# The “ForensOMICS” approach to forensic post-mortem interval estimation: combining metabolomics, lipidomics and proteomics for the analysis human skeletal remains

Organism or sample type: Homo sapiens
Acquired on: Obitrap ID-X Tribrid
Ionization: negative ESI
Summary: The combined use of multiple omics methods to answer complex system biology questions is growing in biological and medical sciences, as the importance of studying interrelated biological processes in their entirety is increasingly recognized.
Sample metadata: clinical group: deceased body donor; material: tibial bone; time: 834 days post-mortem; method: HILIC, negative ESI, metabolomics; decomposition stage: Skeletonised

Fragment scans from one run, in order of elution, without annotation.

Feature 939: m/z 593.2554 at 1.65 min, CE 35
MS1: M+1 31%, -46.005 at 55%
548.324	17
548.285	60
548.250	77
530.237	13
518.243	100
517.239	22
504.256	24
488.876	11
396.816	11
377.039	11
308.193	11
297.155	14
286.223	12
264.100	12
240.134	16
222.124	12
198.123	11
112.985	31
96.894	11
85.893	10

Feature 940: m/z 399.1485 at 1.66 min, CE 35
353.182	46
353.145	15
308.880	10
281.090	11
180.008	10
127.051	11
112.985	100
91.910	11
68.995	31

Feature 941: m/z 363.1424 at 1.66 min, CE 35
327.166	9
318.978	100
297.155	7
168.989	83
127.051	2
118.992	33
61.988	3

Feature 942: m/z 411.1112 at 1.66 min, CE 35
365.181	16
299.901	10
263.010	8
207.994	10
169.123	10
153.066	12
127.051	12
117.086	8
112.985	100
68.995	29
67.968	10

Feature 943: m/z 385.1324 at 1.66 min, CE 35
343.681	10
339.166	85
295.140	10
250.297	11
223.107	13
198.125	10
178.114	9
155.081	13
134.018	10
112.985	100
68.995	41

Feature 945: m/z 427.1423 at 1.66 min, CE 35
415.301	9
381.214	11
381.190	11
381.177	10
342.979	10
211.107	8
205.803	8
186.844	9
186.806	9
153.066	12
130.903	8
112.985	100
107.145	8
95.120	8
68.995	25

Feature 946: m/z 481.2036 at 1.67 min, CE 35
481.204	27
453.246	46
435.235	100
435.199	50
415.196	36
229.129	16
222.792	19
112.985	59

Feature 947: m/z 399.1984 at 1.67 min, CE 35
353.202	21
353.181	51
142.831	11
141.066	11
112.985	100
107.079	12
100.869	11
94.897	11
68.995	34

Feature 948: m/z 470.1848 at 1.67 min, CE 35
447.089	9
424.259	10
424.219	100
412.219	12
392.193	9
382.207	12
380.229	11
380.193	13
356.227	10
338.100	8
285.205	12
226.155	12
215.993	8
186.124	10
170.093	11
153.066	11
130.087	9
112.985	44
76.941	7

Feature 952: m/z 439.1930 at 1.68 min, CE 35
439.199	31
393.184	63
307.290	25
296.134	20
227.114	23
223.120	30
213.001	24
198.772	19
198.088	22
170.093	28
138.091	21
112.985	100
96.959	35
68.995	51

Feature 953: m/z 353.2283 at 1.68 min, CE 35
353.232	11
325.151	3
309.075	100
307.190	3
307.140	3
306.942	5
294.052	14
281.080	21
270.922	4
237.092	3
153.066	16
138.933	3
113.071	4
99.019	3
95.021	3
94.882	3
61.988	5

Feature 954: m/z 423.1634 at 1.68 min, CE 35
377.199	25
362.312	22
347.313	24
333.155	56
293.102	100
278.063	23
133.018	23
124.083	21
112.985	42
102.872	21
91.942	27
68.995	25

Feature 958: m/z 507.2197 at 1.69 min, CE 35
479.264	19
463.265	26
461.251	100
461.218	36
427.949	17
318.977	23
221.153	22
213.756	16
124.923	21
124.916	18
112.985	17

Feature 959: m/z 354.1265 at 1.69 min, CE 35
310.079	24
282.083	9
249.982	8
241.130	7
112.985	100
68.995	41

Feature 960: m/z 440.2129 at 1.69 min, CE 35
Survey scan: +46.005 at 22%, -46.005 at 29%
413.248	14
395.202	54
237.186	11
217.851	11
198.087	15
160.166	13
153.066	14
144.077	12
112.985	100
105.889	14
99.953	13
68.995	21

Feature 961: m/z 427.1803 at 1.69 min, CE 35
405.189	20
381.213	94
267.086	22
240.134	33
143.082	22
127.050	19
112.985	100
97.099	19
83.867	18
68.995	29

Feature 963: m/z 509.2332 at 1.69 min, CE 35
492.325	16
463.265	100
463.230	94
368.974	21
359.003	15
168.988	14
153.066	16
124.981	14
110.024	17
71.103	12

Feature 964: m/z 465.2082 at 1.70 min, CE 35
419.202	100
269.160	72
243.793	49
144.077	46

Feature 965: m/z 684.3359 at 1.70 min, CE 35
638.370	100
620.331	32
533.799	31
437.270	29
208.119	30
186.941	25
173.019	27
169.004	33
158.974	31
141.958	25
124.908	33
112.938	26
107.090	29
100.933	34

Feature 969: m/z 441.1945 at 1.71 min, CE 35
395.204	100
379.015	20
241.138	22
239.205	20
153.066	29
112.985	54

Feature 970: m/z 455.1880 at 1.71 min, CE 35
409.245	21
409.219	100
409.192	17
368.446	13
338.945	16
264.912	13
239.004	12
212.102	15
184.109	16
177.023	13
151.112	12
145.031	13
112.985	40
94.889	12
83.999	12

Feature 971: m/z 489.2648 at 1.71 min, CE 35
479.969	26
453.280	30
453.245	34
443.277	31
426.232	29
227.231	26
223.766	23
128.114	23
112.985	100
79.921	23
68.995	26

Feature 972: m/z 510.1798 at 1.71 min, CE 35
472.469	88
382.145	80
375.944	82
255.909	73
252.915	71
245.760	73
240.134	100
226.119	77
148.062	84
107.111	90
71.945	86

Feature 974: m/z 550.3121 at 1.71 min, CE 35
526.028	27
504.248	100
474.234	92
402.838	26
293.174	38
240.134	30
236.104	84
221.153	65
95.983	21

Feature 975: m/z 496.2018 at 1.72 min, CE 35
450.273	37
450.235	100
445.258	32
339.915	34
128.915	28
115.021	29
109.890	32
70.067	29

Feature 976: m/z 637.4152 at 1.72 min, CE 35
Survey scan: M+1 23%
637.416	100
591.325	15
502.583	3
467.736	3
412.280	5
398.263	5
311.196	4
288.987	3
228.160	3
211.133	3
130.087	5
118.006	3

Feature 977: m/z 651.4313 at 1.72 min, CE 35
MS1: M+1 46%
651.431	100
607.446	2
605.340	19
577.428	2
561.462	2
490.923	2
426.294	5
425.275	6
412.279	5
361.149	3
356.251	2
343.710	2
311.196	3
297.153	2
243.159	2
242.174	5
225.148	4
181.159	2
151.087	2
150.096	2
130.086	5
107.133	2

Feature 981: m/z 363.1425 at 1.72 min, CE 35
327.201	20
327.165	41
318.978	91
317.163	27
302.347	14
299.170	30
297.155	20
236.057	14
224.103	13
218.980	13
168.988	84
133.142	11
122.062	12
118.992	32
79.976	13
61.988	100

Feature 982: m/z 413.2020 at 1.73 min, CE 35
369.243	5
368.975	96
367.235	7
367.197	32
341.652	4
323.170	6
218.985	38
215.122	5
168.988	100
132.825	5
118.992	15
112.985	4

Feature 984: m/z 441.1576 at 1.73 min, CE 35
395.251	53
395.227	55
395.203	80
395.198	100
301.770	38
250.133	40
200.139	40
186.823	40
112.985	96
103.020	40

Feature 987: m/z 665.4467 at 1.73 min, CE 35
665.447	100
619.366	5
619.314	4
597.904	3
452.174	3
426.295	5
425.275	3
315.766	3
297.151	7
270.206	3
265.146	4
257.265	3
256.190	7
239.163	5
209.190	3
153.075	2
130.087	3
112.985	3
106.861	2

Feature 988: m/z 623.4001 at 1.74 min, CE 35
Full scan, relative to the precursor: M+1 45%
623.400	100
594.622	11
577.357	9
577.310	17
423.129	11
345.973	13
297.152	33
296.331	9
267.089	9
265.146	18
107.119	9

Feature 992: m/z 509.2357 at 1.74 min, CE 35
463.266	100
463.228	35
456.008	11
297.152	12
265.147	15
186.968	10
182.069	11
159.134	11
158.974	11
127.051	10
124.984	10

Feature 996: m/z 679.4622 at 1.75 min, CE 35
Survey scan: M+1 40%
679.463	100
633.337	7
440.311	11
425.276	5
311.167	14
297.168	4
297.151	18
286.807	5
279.340	4
271.188	4
270.207	8
265.146	12
261.793	4
253.180	6
209.190	6
201.253	4
130.086	8
119.950	5

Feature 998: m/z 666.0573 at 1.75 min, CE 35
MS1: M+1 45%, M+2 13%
666.057	100
652.055	1
636.059	2
620.065	4
543.039	1
515.043	1
486.028	1
358.999	2
249.055	1
221.059	1
184.039	2

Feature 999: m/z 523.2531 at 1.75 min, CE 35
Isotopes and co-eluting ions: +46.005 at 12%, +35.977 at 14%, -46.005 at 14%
523.254	100
495.293	9
477.284	13
477.247	16
417.212	29
409.190	6
405.206	6
392.975	67
313.132	8
311.170	36
274.334	7
266.149	7
265.146	22
214.155	9
172.108	10
139.021	7
112.985	7
104.885	6

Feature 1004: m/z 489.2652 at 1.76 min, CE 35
469.278	26
453.281	30
443.227	34
443.193	37
421.225	41
389.126	25
383.228	52
297.901	25
292.840	28
291.274	29
289.045	29
158.975	31
112.985	100
107.130	27
107.126	28
103.889	26
100.933	26
100.115	26
68.967	31

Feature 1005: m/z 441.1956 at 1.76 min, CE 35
397.275	56
395.203	78
327.370	49
320.337	46
311.166	92
297.151	66
167.960	56
162.965	47
112.985	100

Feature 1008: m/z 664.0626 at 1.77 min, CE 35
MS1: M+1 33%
664.063	100
618.068	6
596.035	4
563.927	4
495.862	3
435.086	4
369.775	3
311.166	7
307.158	3
297.151	7
287.911	4
265.146	11
209.867	3
199.169	3
176.213	3
92.863	3

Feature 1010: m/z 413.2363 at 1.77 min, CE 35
413.232	34
368.975	45
367.233	100
367.198	33
364.443	13
277.183	22
268.166	13
218.985	14
190.828	12
169.098	14
168.988	43
141.103	16
112.985	31
104.121	13
68.995	14
65.894	16
